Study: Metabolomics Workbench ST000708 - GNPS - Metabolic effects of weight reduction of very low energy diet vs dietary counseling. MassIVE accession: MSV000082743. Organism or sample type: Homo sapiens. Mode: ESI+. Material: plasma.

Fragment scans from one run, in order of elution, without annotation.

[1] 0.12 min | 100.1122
{(53.040 5),(55.055 100),(58.070 4),(83.083 87),(100.109 100)}

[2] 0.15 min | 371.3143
{(55.056 11),(59.060 30),(59.066 17),(71.088 13),(101.060 43),(111.048 56),(129.054 95),(241.182 32),(311.004 18),(312.172 9),(355.069 100)}

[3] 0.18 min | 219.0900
{(54.985 7),(98.972 100),(158.990 15),(159.026 30)}

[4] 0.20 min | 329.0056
{(80.976 4),(98.985 100),(174.992 39),(176.989 20),(250.999 18),(252.995 36),(270.146 5),(312.156 5),(329.005 87)}

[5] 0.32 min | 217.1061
{(54.988 17),(55.061 22),(74.930 37),(83.053 16),(83.064 4),(91.049 27),(96.082 5),(97.024 5),(98.976 90),(101.059 41),(115.053 5),(115.956 20),(128.060 19),(129.074 11),(155.071 83),(157.037 29),(158.084 24),(173.083 100),(199.805 7),(200.095 20)}

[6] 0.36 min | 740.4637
{(89.062 3),(112.896 1),(114.895 3),(133.084 3),(136.942 3),(234.916 4),(270.824 3),(272.824 3),(292.879 5),(292.986 2),(296.864 3),(316.914 5),(326.979 1),(334.691 1),(362.899 2),(430.855 2),(432.835 3),(444.729 2),(496.903 2),(530.802 9),(540.637 2),(598.719 2),(612.840 2),(642.765 3),(710.362 2),(723.431 5),(723.455 11),(740.464 100)}

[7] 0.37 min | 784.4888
{(136.938 6),(234.914 7),(292.875 16),(294.871 5),(308.845 8),(310.841 10),(316.920 6),(332.887 6),(346.932 6),(488.833 9),(490.832 6),(504.862 6),(506.806 5),(530.826 8),(546.773 5),(586.808 9),(588.775 9),(588.808 16),(604.759 14),(620.916 5),(686.730 5),(686.766 22),(686.874 9),(686.914 6),(702.738 8),(767.440 5),(767.475 15),(784.484 100)}

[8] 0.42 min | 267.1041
{(94.929 24),(98.984 40),(149.019 8),(166.945 24),(168.947 100),(204.937 18),(249.182 30),(249.198 20)}

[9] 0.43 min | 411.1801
{(121.006 6),(285.012 2),(312.954 3),(350.986 3),(367.013 5),(411.182 100)}

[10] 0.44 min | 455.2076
{(176.874 3),(336.904 4),(337.061 2),(357.139 8),(406.202 2),(455.210 100)}

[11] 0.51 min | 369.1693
{(80.950 15),(105.070 100),(119.064 5),(127.086 5),(369.173 59)}

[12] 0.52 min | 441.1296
{(172.948 8),(222.969 5),(380.941 12),(441.134 100)}
